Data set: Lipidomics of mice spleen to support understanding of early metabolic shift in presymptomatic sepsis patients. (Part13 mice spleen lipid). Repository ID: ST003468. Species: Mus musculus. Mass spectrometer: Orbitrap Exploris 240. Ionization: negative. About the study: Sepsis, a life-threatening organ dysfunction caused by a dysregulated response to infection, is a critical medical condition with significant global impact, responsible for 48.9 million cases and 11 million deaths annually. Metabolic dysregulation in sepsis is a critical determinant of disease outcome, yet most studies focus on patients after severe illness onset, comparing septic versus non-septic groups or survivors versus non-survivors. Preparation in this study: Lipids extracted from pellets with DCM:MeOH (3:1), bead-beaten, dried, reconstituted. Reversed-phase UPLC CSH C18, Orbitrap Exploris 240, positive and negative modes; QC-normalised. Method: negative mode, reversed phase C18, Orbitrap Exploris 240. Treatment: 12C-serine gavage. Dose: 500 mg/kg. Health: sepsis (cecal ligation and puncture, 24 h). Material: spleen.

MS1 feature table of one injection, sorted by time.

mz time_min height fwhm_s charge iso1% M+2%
1122.191 2.00 1.8e5 4 - - -
201.071 2.00 1.5e5 4 - - -
720.979 2.00 1.4e5 4 - - -
227.493 2.00 1.2e5 5 - - -
625.105 2.01 5.5e5 5 1 34 20
623.108 2.01 4.6e5 5 1 53 -
668.032 2.01 4.4e5 6 1 69 -
667.116 2.01 4.0e5 5 1 54 34
203.074 2.01 3.0e5 4 - - -
1123.193 2.01 2.1e5 3 - - -
694.111 2.01 1.6e5 5 - - -
1184.170 2.01 1.5e5 4 1 113 -
714.034 2.01 1.4e5 6 1 66 102
305.917 2.01 1.2e5 7 - - -
718.982 2.01 1.2e5 3 - - -
224.027 2.02 7.3e5 4 - - -
225.025 2.02 5.9e5 4 - - -
701.085 2.02 5.8e5 6 1 64 41
297.047 2.02 5.5e5 5 - - -
730.039 2.02 4.5e5 5 1 48 41
607.137 2.02 3.4e5 4 - - -
608.137 2.02 2.6e5 3 1 45 -
610.268 2.02 1.7e5 3 - - -
705.010 2.02 1.5e5 5 - - -
615.119 2.02 1.4e5 4 - - -
704.007 2.02 1.4e5 5 - - -
618.057 2.02 1.3e5 3 - - -
706.007 2.02 1.1e5 7 - - -
693.034 2.03 3.5e5 6 1 46 48
724.007 2.03 2.5e5 4 1 40 -
934.338 2.03 2.2e5 3 1 54 -
693.135 2.03 2.0e5 4 - - -
635.059 2.03 1.4e5 4 - - -
744.134 2.03 1.2e5 6 - - -
548.297 2.03 1.1e5 4 - - -
749.045 2.03 1.0e5 5 - - -
327.233 2.04 7.4e5 4 1 28 -
889.369 2.04 4.1e5 3 1 82 39
762.057 2.04 1.7e5 6 1 49 -
490.072 2.04 1.5e5 3 - - -
